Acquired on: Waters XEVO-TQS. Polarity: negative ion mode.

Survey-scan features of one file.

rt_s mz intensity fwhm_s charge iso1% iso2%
557 173.172 3.9e6 76 - - -
557 154.926 3.6e6 26 - - -
557 194.491 3.6e6 18 - - -
557 172.596 2.8e6 63 - - -
557 154.670 2.7e6 26 - - -
557 172.404 1.9e6 37 - - -
557 232.711 1.6e6 32 - - -
557 140.841 1.0e6 50 - - -
560 194.363 2.3e6 50 - - -
560 195.260 1.8e6 16 - - -
560 209.152 1.6e6 34 - - -
560 283.670 1.4e6 18 - - -
560 286.679 1.2e6 29 - - -
560 287.063 1.1e6 37 - - -
560 286.935 9.4e5 21 - - -
560 59.979 8.6e5 40 - - -
560 398.963 8.1e5 26 - - -
560 136.040 7.5e5 21 - - -
565 172.852 3.8e6 45 - - -
565 173.236 2.2e6 42 - - -
565 155.182 1.8e6 37 - - -
565 117.217 1.4e6 40 - - -
565 208.384 1.4e6 34 - - -
565 286.743 1.1e6 24 - - -
568 196.540 1.3e6 24 - - -
568 208.640 1.1e6 34 - - -
568 199.037 9.4e5 29 - - -
568 421.240 8.4e5 18 - - -
570 172.980 4.9e6 24 - - -
570 196.796 1.7e6 58 - - -
570 632.092 1.3e6 26 - - -
570 311.133 1.2e6 13 - - -
570 208.576 1.2e6 40 - - -
570 253.326 1.2e6 24 - - -
570 59.402 9.8e5 24 - - -
570 265.425 9.3e5 18 - - -
573 135.719 1.3e6 13 - - -
573 631.836 1.2e6 18 - - -
573 76.433 1.1e6 29 - - -
573 310.941 1.1e6 24 - - -
573 256.526 9.1e5 26 - - -
576 293.273 1.3e6 34 - - -
576 399.091 9.8e5 34 - - -
576 184.952 8.2e5 29 - - -
576 632.476 7.7e5 24 - - -
578 173.108 3.7e6 32 - - -
578 632.412 1.5e6 18 - - -
578 196.476 1.5e6 26 - - -
578 498.503 1.1e6 16 - - -
578 338.789 9.7e5 66 - - -
581 154.798 2.6e6 13 - - -
581 232.583 1.7e6 45 - - -
581 632.540 1.4e6 24 - - -
581 399.219 1.3e6 29 - - -
581 498.823 1.2e6 21 - - -
581 164.850 1.1e6 24 - - -
581 173.813 1.1e6 24 - - -
583 164.914 1.7e6 11 - - -
586 283.734 2.2e6 13 - - -
586 135.911 1.5e6 18 - - -
586 173.300 1.3e6 45 - - -
586 116.769 1.2e6 13 - - -
589 498.439 1.0e6 21 - - -
589 632.284 9.7e5 21 - - -
589 695.396 9.4e5 21 - - -
591 293.145 1.6e6 26 - - -
591 165.170 1.4e6 18 - - -
591 339.365 1.4e6 16 - - -
591 241.226 1.3e6 45 - - -
591 197.180 1.2e6 26 - - -
591 632.924 1.1e6 21 - - -
594 154.734 2.2e6 21 - - -
594 77.265 1.9e6 29 - - -
594 293.209 1.9e6 29 - - -
594 293.465 1.7e6 16 - - -
594 136.104 1.6e6 24 - - -
594 197.244 1.4e6 32 - - -
594 398.835 1.2e6 34 - - -
597 140.649 1.4e6 50 - - -
597 399.027 1.4e6 18 - - -
597 253.261 1.1e6 34 - - -
597 136.744 8.7e5 32 - - -
597 266.513 8.1e5 18 - - -
599 252.813 1.4e6 13 - - -
599 280.981 1.2e6 26 - - -
602 227.078 1.4e6 29 - - -
602 140.585 1.3e6 21 - - -
602 398.963 1.3e6 29 - - -
602 93.144 1.1e6 29 - - -
605 310.749 1.8e6 18 - - -
605 293.017 1.8e6 26 - - -
607 266.833 1.7e6 18 - - -
607 267.025 1.7e6 66 - - -
607 267.282 1.3e6 42 - - -
610 265.169 3.3e6 16 - - -
610 498.759 2.1e6 34 - - -
610 452.350 1.9e6 66 - - -
610 114.848 1.8e6 24 - - -
610 269.266 1.6e6 16 - - -
610 421.496 1.5e6 21 - - -
